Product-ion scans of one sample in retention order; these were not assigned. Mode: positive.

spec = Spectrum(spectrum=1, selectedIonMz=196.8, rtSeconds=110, moz=np.array([55.5,73.6,73.6,83.0,87.4,87.5,87.5,89.9,181.7,183.5,183.5,184.3,196.7,196.7,196.7,196.8,196.8,196.9]), rel_int=np.array([4714,3569,1755,1771,1085,2986,1027,1339,793,760,927,1031,2629,2454,801,10000,1219,3372]))

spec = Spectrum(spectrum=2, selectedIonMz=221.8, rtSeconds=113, moz=np.array([73.6,83.0,87.5,89.9,124.0,150.1,178.7,184.3,196.7,196.8,196.9,202.2,202.3,202.4,221.8]), rel_int=np.array([1592,663,1122,260,256,251,269,364,919,3423,1017,1500,5913,1399,10000]))

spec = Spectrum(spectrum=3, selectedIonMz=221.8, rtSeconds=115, moz=np.array([68.1,73.6,83.0,87.5,87.5,89.9,100.1,104.2,118.2,184.3,196.7,196.8,196.9,202.3,221.8]), rel_int=np.array([246,1473,574,1001,497,357,258,268,259,323,1006,3596,1103,5806,10000]))

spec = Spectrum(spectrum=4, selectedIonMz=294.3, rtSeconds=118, moz=np.array([73.6,83.0,87.5,196.7,196.8,196.9,202.2,202.3,202.4,221.8,294.3]), rel_int=np.array([1611,518,1066,1121,3313,1091,1494,5703,1587,10000,4731]))

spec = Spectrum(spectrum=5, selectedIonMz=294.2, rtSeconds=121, moz=np.array([73.6,83.0,87.5,87.5,196.7,196.8,196.9,202.2,202.3,221.8,294.2]), rel_int=np.array([1421,699,1049,457,908,3420,1053,1534,5654,10000,4585]))

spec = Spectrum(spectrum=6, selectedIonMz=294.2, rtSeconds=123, moz=np.array([73.6,83.0,87.5,87.5,196.7,196.7,196.8,196.8,196.9,196.9,202.2,202.3,202.4,221.8,294.3,294.3]), rel_int=np.array([1271,576,1005,413,1196,832,3325,650,1045,460,1627,5586,1556,10000,4653,442]))

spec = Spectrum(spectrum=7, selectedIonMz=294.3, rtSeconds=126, moz=np.array([73.6,83.0,87.5,87.5,196.7,196.7,196.8,196.9,202.2,202.3,202.4,221.8,294.3]), rel_int=np.array([1425,741,934,423,1083,527,3367,985,1614,5713,1523,10000,4592]))

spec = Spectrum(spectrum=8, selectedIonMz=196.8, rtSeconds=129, moz=np.array([55.5,70.2,73.6,83.0,87.5,89.9,92.6,133.6,140.4,166.7,184.0,184.2,196.7,196.8,196.9]), rel_int=np.array([4863,776,2578,2063,2900,970,756,789,765,702,759,1042,3347,10000,3308]))

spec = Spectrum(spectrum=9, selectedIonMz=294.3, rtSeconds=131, moz=np.array([73.6,83.0,87.5,196.7,196.8,196.9,202.3,221.8,294.3]), rel_int=np.array([1530,519,1032,991,3357,1110,5723,10000,4250]))

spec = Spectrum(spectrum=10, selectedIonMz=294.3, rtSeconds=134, moz=np.array([73.6,83.0,87.5,196.7,196.8,196.9,202.3,202.4,221.8,294.3]), rel_int=np.array([1520,605,1002,1033,3364,1084,5669,1515,10000,4792]))

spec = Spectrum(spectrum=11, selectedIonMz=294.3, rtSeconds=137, moz=np.array([73.6,83.0,87.5,87.5,196.7,196.8,196.9,202.3,202.4,221.8,294.3]), rel_int=np.array([1541,606,911,455,1033,3386,1009,5767,1533,10000,4932]))

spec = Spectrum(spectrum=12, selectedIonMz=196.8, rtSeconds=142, moz=np.array([54.5,55.5,62.1,71.1,73.6,83.0,87.4,87.5,89.9,125.3,141.0,142.1,176.3,184.2,196.7,196.8,196.9,196.9]), rel_int=np.array([741,4338,872,659,4954,1847,1213,2966,1017,683,774,623,735,915,3228,10000,3232,878]))

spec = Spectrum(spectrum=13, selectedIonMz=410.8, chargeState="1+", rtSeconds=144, moz=np.array([196.7,196.7,196.8,196.8,196.9,202.2,202.3,202.4,221.8,294.3,294.3,332.1]), rel_int=np.array([997,693,501,3464,1046,1432,5654,1519,10000,1076,4539,1799]))

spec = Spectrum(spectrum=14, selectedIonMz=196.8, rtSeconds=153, moz=np.array([55.5,73.6,73.6,73.6,83.0,87.4,87.4,87.5,87.5,89.9,184.0,184.2,196.7,196.7,196.7,196.8,196.8,196.9]), rel_int=np.array([5474,2429,4150,1746,1969,1132,892,2668,1733,1019,1004,1174,955,2803,2058,10000,1874,3630]))

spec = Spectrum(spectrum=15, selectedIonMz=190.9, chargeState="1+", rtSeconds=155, moz=np.array([55.5,73.6,73.6,73.6,73.6,73.6,80.3,83.0,87.4,87.5,87.5,87.5,89.9,90.2,101.0,144.1,182.8,184.2]), rel_int=np.array([10000,2140,5244,4951,4602,1692,1342,3616,3384,5288,1674,2559,1819,1395,1322,1324,1376,1903]))

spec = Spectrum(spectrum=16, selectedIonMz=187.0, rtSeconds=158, moz=np.array([55.5,55.9,71.0,72.9,73.6,73.9,87.5,89.9,99.0,101.0,105.9,117.9,129.0,145.9]), rel_int=np.array([1215,2280,879,662,1259,602,579,1770,483,432,3789,1024,10000,7598]))

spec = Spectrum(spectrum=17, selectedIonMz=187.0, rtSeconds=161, moz=np.array([55.5,55.9,71.0,72.9,73.6,73.6,73.9,83.0,87.5,87.5,89.9,89.9,99.0,101.0,105.9,117.9,129.0,145.9]), rel_int=np.array([2487,2585,999,880,1919,906,894,898,510,927,554,1677,503,580,3870,688,10000,7969]))

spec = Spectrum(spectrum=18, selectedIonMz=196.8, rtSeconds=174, moz=np.array([55.5,73.6,83.0,84.6,87.4,87.4,87.5,87.5,90.3,90.8,183.5,196.7,196.7,196.8,196.8,196.8,196.9,196.9]), rel_int=np.array([5190,3762,1492,774,1375,1049,2524,1807,765,804,768,2961,2189,1183,10000,1144,3372,793]))

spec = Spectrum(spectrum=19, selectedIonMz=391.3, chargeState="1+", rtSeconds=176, moz=np.array([149.0,196.7,196.7,196.8,196.8,196.8,196.9,202.2,202.3,202.4,221.8,221.8,294.2,294.3,294.3,332.1,361.1]), rel_int=np.array([1792,1046,746,430,3542,581,1108,1525,5918,1437,867,10000,640,1283,4626,1755,491]))

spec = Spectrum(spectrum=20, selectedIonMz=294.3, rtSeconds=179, moz=np.array([83.0,87.4,87.5,87.5,196.7,196.7,196.8,196.9,202.2,202.3,202.4,221.8,294.3]), rel_int=np.array([674,480,1048,488,1091,677,3452,1068,1528,5815,1461,10000,4519]))

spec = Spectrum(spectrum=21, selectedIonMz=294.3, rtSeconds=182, moz=np.array([83.0,87.4,87.5,89.9,196.7,196.8,196.9,202.3,221.8,294.3]), rel_int=np.array([571,484,898,456,999,3472,961,5718,10000,4436]))

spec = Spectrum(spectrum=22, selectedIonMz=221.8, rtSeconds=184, moz=np.array([73.6,80.5,83.0,87.4,87.4,87.5,87.5,183.6,184.2,196.7,196.7,196.8,196.8,196.9,202.2,202.3,202.4,221.8]), rel_int=np.array([1141,285,562,555,287,1021,417,293,386,1016,589,3291,522,966,1548,5630,1637,10000]))

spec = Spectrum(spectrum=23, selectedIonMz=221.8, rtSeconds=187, moz=np.array([73.6,83.0,87.4,87.5,87.5,87.5,196.7,196.7,196.7,196.8,196.8,196.8,196.9,196.9,202.2,202.3,202.4,221.8]), rel_int=np.array([951,577,457,895,314,303,439,1061,724,3247,467,639,911,386,1696,5654,1503,10000]))

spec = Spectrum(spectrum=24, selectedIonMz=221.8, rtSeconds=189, moz=np.array([73.6,83.0,87.5,90.1,163.6,184.1,196.7,196.8,196.9,196.9,202.2,202.3,202.4,212.7,221.8]), rel_int=np.array([1431,576,1010,236,237,239,994,3398,1039,296,1652,5825,1477,237,10000]))

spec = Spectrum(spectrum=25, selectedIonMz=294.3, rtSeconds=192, moz=np.array([73.6,83.0,87.4,87.5,87.5,196.7,196.7,196.8,196.8,196.9,202.2,202.3,202.4,221.8,294.3]), rel_int=np.array([1514,570,503,879,537,981,691,3418,599,1112,1533,5811,1565,10000,4849]))

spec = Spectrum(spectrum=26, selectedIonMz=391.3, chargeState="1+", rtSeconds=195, moz=np.array([149.0,196.7,196.7,196.8,196.8,196.8,196.9,202.2,202.3,202.4,221.8,294.2,294.3,294.3,313.3,332.1,360.9,362.1]), rel_int=np.array([2358,1191,555,3276,433,499,1114,1415,5654,1569,10000,407,4832,453,423,1689,450,426]))

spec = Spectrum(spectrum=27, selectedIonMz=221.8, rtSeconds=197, moz=np.array([73.6,73.6,73.6,83.0,87.4,87.5,87.5,113.5,196.7,196.7,196.8,196.8,196.8,196.9,202.2,202.3,202.4,221.8]), rel_int=np.array([311,1124,867,560,406,941,456,342,984,645,319,3501,559,1068,1421,5742,1490,10000]))

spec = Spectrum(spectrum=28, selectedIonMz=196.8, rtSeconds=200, moz=np.array([55.5,71.5,73.6,73.6,83.0,87.4,87.5,87.5,89.9,98.7,183.5,184.2,196.7,196.7,196.7,196.8,196.8,196.9]), rel_int=np.array([4719,800,4038,1241,1698,1152,3245,1219,743,720,818,1030,767,2942,1362,10000,1171,2673]))

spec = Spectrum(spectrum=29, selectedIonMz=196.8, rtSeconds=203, moz=np.array([50.0,55.5,70.0,71.1,73.6,78.0,78.9,83.0,87.4,87.5,104.4,164.4,177.1,184.2,196.7,196.8,196.9]), rel_int=np.array([550,4756,579,555,4219,746,619,1842,1552,2568,734,765,669,1031,3042,10000,3015]))

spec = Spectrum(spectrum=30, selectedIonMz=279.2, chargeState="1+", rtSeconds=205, moz=np.array([73.6,83.0,87.4,87.5,149.0,196.7,196.8,196.9,202.3,221.8]), rel_int=np.array([1703,613,471,980,5469,867,3284,1096,5752,10000]))

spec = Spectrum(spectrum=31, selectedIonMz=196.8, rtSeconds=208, moz=np.array([55.5,65.3,68.0,73.6,73.6,73.6,83.0,87.4,87.4,87.5,87.5,89.9,184.2,196.7,196.7,196.8,196.8,196.9]), rel_int=np.array([4607,800,746,1074,4561,914,1571,1459,938,2957,1644,807,865,3142,2037,10000,1403,3267]))

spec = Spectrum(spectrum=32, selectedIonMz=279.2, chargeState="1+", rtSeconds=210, moz=np.array([73.6,73.6,83.0,87.5,87.5,149.0,196.7,196.8,196.9,202.2,202.3,202.4,221.8]), rel_int=np.array([1510,413,645,979,436,5889,876,3413,996,1456,5640,1646,10000]))

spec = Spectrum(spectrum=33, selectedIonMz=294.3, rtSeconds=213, moz=np.array([73.6,83.0,87.5,87.5,196.7,196.7,196.8,196.8,196.9,202.2,202.3,202.4,221.8,294.3]), rel_int=np.array([1398,629,928,440,1182,697,3328,643,1237,1536,5664,1606,10000,4714]))

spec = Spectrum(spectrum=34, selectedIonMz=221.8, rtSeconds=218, moz=np.array([73.6,73.6,83.0,87.4,87.5,87.5,89.9,90.3,184.2,196.7,196.7,196.8,196.8,196.9,202.2,202.3,202.4,221.8]), rel_int=np.array([1445,515,623,560,939,529,413,303,300,1028,469,401,3337,1011,1470,5728,1488,10000]))

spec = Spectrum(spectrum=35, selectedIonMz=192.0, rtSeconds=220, moz=np.array([51.9,55.5,57.0,61.2,68.8,73.6,73.6,83.0,87.4,87.5,87.5,87.5,89.9,89.9,99.5,116.0,140.2,184.2]), rel_int=np.array([1420,9673,1515,1553,1415,6240,5781,3059,3003,5527,1508,3420,1865,1599,1429,10000,1548,2146]))

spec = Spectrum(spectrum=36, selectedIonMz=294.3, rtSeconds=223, moz=np.array([73.6,83.0,87.5,87.5,196.7,196.7,196.8,196.8,196.9,202.2,202.3,202.4,221.8,221.9,294.3,294.3,294.3]), rel_int=np.array([1545,670,1013,464,1002,785,3206,405,1153,1383,5771,1669,10000,415,522,4836,562]))

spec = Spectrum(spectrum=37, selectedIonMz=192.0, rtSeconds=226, moz=np.array([55.5,73.6,73.6,73.6,83.0,85.0,87.4,87.4,87.5,87.5,87.5,116.0,121.4,141.0,183.8,184.0,184.1,184.2]), rel_int=np.array([10000,4324,8062,2952,3364,1737,2786,2512,6641,2051,3010,8706,1766,1769,1871,1764,1973,2217]))

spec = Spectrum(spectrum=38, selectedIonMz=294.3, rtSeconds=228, moz=np.array([73.6,83.0,87.4,87.5,87.5,196.7,196.7,196.8,196.8,196.9,202.2,202.3,202.4,221.8,294.3,294.3]), rel_int=np.array([1387,580,575,1085,468,1011,726,3340,508,1002,1437,5601,1340,10000,4741,891]))

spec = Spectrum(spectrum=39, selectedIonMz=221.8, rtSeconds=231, moz=np.array([73.6,77.2,83.0,87.5,87.5,89.9,90.2,183.4,184.2,196.7,196.8,196.9,202.3,202.4,221.8]), rel_int=np.array([1174,260,665,775,483,281,261,259,309,955,3589,948,5830,1637,10000]))

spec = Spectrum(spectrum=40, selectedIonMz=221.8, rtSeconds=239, moz=np.array([53.9,55.5,70.6,73.6,83.0,87.4,87.5,89.9,92.5,153.0,184.1,196.7,196.8,196.9,202.2,202.3,221.8]), rel_int=np.array([284,239,236,1414,627,558,1013,262,252,234,317,1027,3433,1058,1589,5767,10000]))

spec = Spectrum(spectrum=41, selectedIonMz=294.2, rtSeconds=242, moz=np.array([73.6,83.0,87.4,87.5,87.5,196.7,196.7,196.8,196.8,196.9,202.2,202.3,202.4,221.8,294.3,294.3]), rel_int=np.array([1434,629,462,958,451,974,671,3247,530,1162,1542,5698,1655,10000,4639,670]))

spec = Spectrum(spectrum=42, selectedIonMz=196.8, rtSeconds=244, moz=np.array([55.5,73.6,75.9,83.0,87.4,87.5,87.5,87.5,90.3,130.0,184.1,184.2,196.7,196.7,196.8,196.8,196.9,196.9]), rel_int=np.array([5078,5024,755,1683,1390,1005,2881,1649,776,735,800,951,2720,1774,10000,919,3098,1147]))

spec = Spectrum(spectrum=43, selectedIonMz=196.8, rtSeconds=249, moz=np.array([55.5,66.8,72.2,73.6,73.6,83.0,87.4,87.5,87.5,96.4,118.9,133.4,184.2,196.7,196.7,196.8,196.8,196.9]), rel_int=np.array([5156,688,706,726,4614,1652,1591,2595,1313,638,656,640,804,3496,2340,10000,1367,3350]))

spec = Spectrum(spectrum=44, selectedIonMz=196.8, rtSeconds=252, moz=np.array([55.5,73.6,83.0,87.4,87.5,87.5,87.5,90.3,183.5,184.1,184.2,184.3,196.7,196.7,196.8,196.8,196.9,197.0]), rel_int=np.array([4924,4531,1886,1196,2808,1169,1528,898,914,925,1025,935,3135,1599,10000,947,3320,955]))

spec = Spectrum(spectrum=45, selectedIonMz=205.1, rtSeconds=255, moz=np.array([55.5,73.6,73.6,83.0,87.4,87.5,87.5,196.7,196.7,196.8,196.8,196.9,196.9,202.1,202.2,202.3,202.3,202.4]), rel_int=np.array([2927,671,2678,1101,901,1331,919,2080,1190,5933,714,1654,503,626,2852,1036,10000,2639]))

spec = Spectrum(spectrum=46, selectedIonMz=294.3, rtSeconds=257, moz=np.array([73.6,83.0,87.4,87.5,196.7,196.8,202.3,221.8,294.3]), rel_int=np.array([1404,480,409,1022,1119,3320,5781,10000,4631]))

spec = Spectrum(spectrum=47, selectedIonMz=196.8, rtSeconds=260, moz=np.array([55.5,58.1,73.6,83.0,87.4,87.5,87.5,87.5,118.9,126.8,143.7,184.0,184.1,196.7,196.8,196.8,196.8,196.9]), rel_int=np.array([5195,670,4839,1655,1254,820,3230,1615,716,736,682,946,922,3489,1858,10000,1519,2949]))

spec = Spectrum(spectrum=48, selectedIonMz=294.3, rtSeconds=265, moz=np.array([73.6,83.0,87.5,196.7,196.8,196.9,202.3,221.8,294.3]), rel_int=np.array([1152,537,953,1072,3301,1151,5752,10000,4207]))

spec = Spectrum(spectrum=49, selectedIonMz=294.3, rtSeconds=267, moz=np.array([73.6,83.0,87.5,196.7,196.8,196.9,202.2,202.3,221.8,294.3]), rel_int=np.array([1390,748,926,1100,3447,962,1425,5889,10000,4492]))

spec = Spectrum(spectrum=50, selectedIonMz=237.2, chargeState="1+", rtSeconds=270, moz=np.array([73.6,83.0,84.1,87.4,87.5,91.1,196.7,196.7,196.8,196.8,196.9,202.2,202.3,202.4,221.8]), rel_int=np.array([1387,591,605,409,881,620,1075,951,3311,502,1145,1543,5801,1322,10000]))

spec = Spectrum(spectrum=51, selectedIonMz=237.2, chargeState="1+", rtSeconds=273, moz=np.array([73.6,73.6,83.0,84.1,87.4,87.5,91.1,184.2,196.7,196.7,196.8,196.8,196.9,202.2,202.3,202.4,221.8]), rel_int=np.array([742,1470,637,882,512,1058,1525,408,1068,778,3306,634,1066,1600,5981,1638,10000]))

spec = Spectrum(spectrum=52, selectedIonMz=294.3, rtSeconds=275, moz=np.array([73.6,83.0,87.5,196.7,196.8,196.9,202.2,202.3,221.8,294.3]), rel_int=np.array([1454,705,812,1076,3430,1062,1489,5654,10000,4656]))

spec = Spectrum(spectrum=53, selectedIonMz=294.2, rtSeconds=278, moz=np.array([73.6,83.0,87.4,87.5,196.7,196.8,196.9,202.3,221.8,294.2]), rel_int=np.array([1497,574,468,999,1016,3491,1143,5791,10000,4475]))

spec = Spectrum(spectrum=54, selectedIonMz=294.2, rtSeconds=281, moz=np.array([73.6,83.0,87.5,89.9,196.7,196.8,196.9,202.3,221.8,294.2]), rel_int=np.array([1465,514,1002,414,914,3440,1019,5854,10000,4846]))

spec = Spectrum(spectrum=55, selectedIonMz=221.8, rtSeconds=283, moz=np.array([73.6,83.0,87.4,87.5,87.5,87.5,184.1,184.2,196.7,196.8,196.8,196.8,196.9,202.2,202.3,202.4,221.8,221.8]), rel_int=np.array([1716,679,530,322,1033,483,489,376,908,755,3435,629,1115,1497,6050,1505,596,10000]))

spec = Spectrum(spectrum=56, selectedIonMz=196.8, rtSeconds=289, moz=np.array([55.5,73.5,73.6,73.6,83.0,87.4,87.5,87.5,87.5,89.9,140.9,184.1,184.2,196.7,196.7,196.8,196.8,196.9]), rel_int=np.array([5015,2588,3420,2301,1625,1405,2712,814,1564,1132,984,955,1242,3228,2595,10000,2194,3665]))

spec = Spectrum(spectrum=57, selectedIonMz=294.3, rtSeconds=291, moz=np.array([73.6,83.0,87.4,87.5,87.5,196.7,196.7,196.8,196.8,196.8,196.9,202.2,202.3,202.4,221.8,294.2]), rel_int=np.array([1346,496,491,865,451,1038,785,467,3291,606,1167,1576,5737,1638,10000,4495]))

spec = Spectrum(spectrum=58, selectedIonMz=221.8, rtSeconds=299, moz=np.array([70.6,73.6,83.0,87.5,87.5,89.9,90.2,141.1,184.2,196.7,196.8,196.9,201.6,202.2,202.3,202.4,221.8]), rel_int=np.array([234,1622,641,986,522,318,241,271,379,986,3435,1047,257,1671,5728,1418,10000]))

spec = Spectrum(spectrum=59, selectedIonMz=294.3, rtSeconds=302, moz=np.array([73.6,83.0,87.5,196.7,196.8,196.9,202.3,221.8,294.3]), rel_int=np.array([1635,537,1041,842,3328,998,5649,10000,4851]))

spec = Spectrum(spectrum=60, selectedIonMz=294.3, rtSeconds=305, moz=np.array([73.6,83.0,87.4,87.5,87.5,196.7,196.7,196.8,196.8,196.9,202.2,202.3,202.4,221.8,294.3,294.3]), rel_int=np.array([1625,634,558,1047,439,1020,738,3386,412,1043,1538,5918,1497,10000,4883,676]))

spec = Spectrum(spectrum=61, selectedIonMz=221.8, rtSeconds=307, moz=np.array([73.6,73.6,83.0,87.4,87.5,87.5,87.5,90.3,196.7,196.8,196.8,196.8,196.9,202.2,202.3,202.4,221.8,221.9]), rel_int=np.array([1547,288,619,422,295,966,495,349,1021,720,3440,495,1086,1466,5757,1450,10000,392]))

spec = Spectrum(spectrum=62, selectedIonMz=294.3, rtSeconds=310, moz=np.array([73.6,83.0,87.4,87.5,87.5,196.7,196.8,196.8,196.9,196.9,202.2,202.3,202.4,221.8,221.8,221.9,294.3]), rel_int=np.array([1571,641,462,998,421,995,677,3467,487,883,1420,5508,1472,432,10000,440,4812]))

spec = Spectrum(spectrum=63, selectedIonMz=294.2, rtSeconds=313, moz=np.array([73.6,83.0,87.4,87.5,196.7,196.8,196.9,202.3,221.8,294.3]), rel_int=np.array([1738,643,519,975,1104,3679,1015,5806,10000,4888]))

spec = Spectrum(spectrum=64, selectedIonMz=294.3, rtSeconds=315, moz=np.array([73.6,73.6,83.0,87.4,87.5,87.5,196.7,196.8,196.8,196.8,196.9,202.2,202.3,202.4,221.8,294.2,294.3]), rel_int=np.array([561,1392,461,494,835,540,1169,786,3298,540,1077,1506,5630,1566,10000,845,4666]))

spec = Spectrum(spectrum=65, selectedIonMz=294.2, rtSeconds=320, moz=np.array([83.0,87.4,87.5,87.5,196.7,196.8,196.8,196.8,196.9,202.2,202.3,202.4,221.8,221.8,221.9,294.3]), rel_int=np.array([574,499,964,530,904,671,3423,467,988,1479,5835,1532,529,10000,441,4473]))

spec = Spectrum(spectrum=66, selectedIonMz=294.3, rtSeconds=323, moz=np.array([73.6,83.0,87.5,89.9,196.7,196.8,196.9,202.3,221.8,294.3]), rel_int=np.array([1545,623,931,434,1084,3416,1052,5825,10000,4895]))

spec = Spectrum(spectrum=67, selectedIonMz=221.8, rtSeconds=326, moz=np.array([67.0,73.6,83.0,87.4,87.5,91.0,110.7,115.4,140.2,184.2,196.7,196.8,196.9,202.2,202.3,202.4,221.8,221.9]), rel_int=np.array([235,1145,568,601,1038,255,255,247,235,299,1030,3391,1000,1711,5664,1514,10000,272]))

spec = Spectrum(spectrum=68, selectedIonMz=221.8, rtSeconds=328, moz=np.array([73.6,83.0,87.4,87.5,87.5,87.5,89.9,183.7,196.7,196.7,196.8,196.8,196.9,196.9,202.2,202.3,202.4,221.8]), rel_int=np.array([1232,607,532,910,314,534,371,289,1125,714,3608,506,1135,322,1378,5679,1532,10000]))

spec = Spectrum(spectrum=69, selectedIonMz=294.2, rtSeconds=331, moz=np.array([83.0,87.4,87.5,87.5,196.7,196.8,196.9,202.2,202.3,221.8,294.2]), rel_int=np.array([626,447,1027,605,1130,3477,1058,1713,5542,10000,3743]))

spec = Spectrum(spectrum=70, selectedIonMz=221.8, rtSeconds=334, moz=np.array([62.1,73.6,73.6,83.0,87.4,87.5,94.9,99.2,154.4,161.0,184.2,196.7,196.8,202.3,221.8]), rel_int=np.array([233,724,1123,540,468,1036,236,254,274,266,527,1067,3413,5532,10000]))

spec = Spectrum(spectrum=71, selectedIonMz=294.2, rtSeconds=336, moz=np.array([73.6,83.0,87.4,87.5,87.5,196.7,196.7,196.8,196.8,196.9,202.2,202.3,202.4,221.8,294.2]), rel_int=np.array([1331,642,414,868,433,954,724,3250,439,1115,1576,5601,1486,10000,4541]))

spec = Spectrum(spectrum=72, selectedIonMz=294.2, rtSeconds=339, moz=np.array([73.6,83.0,87.5,196.7,196.8,196.9,202.2,202.3,221.8,294.2]), rel_int=np.array([1472,642,1035,1101,3401,1021,1646,5762,10000,4622]))

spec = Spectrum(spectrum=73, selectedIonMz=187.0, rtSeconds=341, moz=np.array([55.5,55.5,55.9,73.6,73.6,73.9,83.0,87.4,87.5,87.5,89.9,89.9,105.9,117.9,129.0,133.6,145.9,184.2]), rel_int=np.array([733,4412,1630,3650,1587,765,1835,1231,2917,1539,693,911,3440,710,10000,734,7739,969]))

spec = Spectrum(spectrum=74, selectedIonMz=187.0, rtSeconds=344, moz=np.array([53.2,55.5,55.9,73.6,73.6,83.0,87.4,87.5,87.5,89.9,89.9,105.9,117.9,129.0,145.9,179.1,183.7,184.2]), rel_int=np.array([889,4060,1732,3123,1975,1486,986,2294,1049,959,960,3528,841,10000,6211,665,673,1183]))

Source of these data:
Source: Streptomyces sp.
Method: HR-ESI-MS
Strain: MA37
Dataset: Legonoxamine B siderophore
Tags: hydroxamate siderophore
Accession: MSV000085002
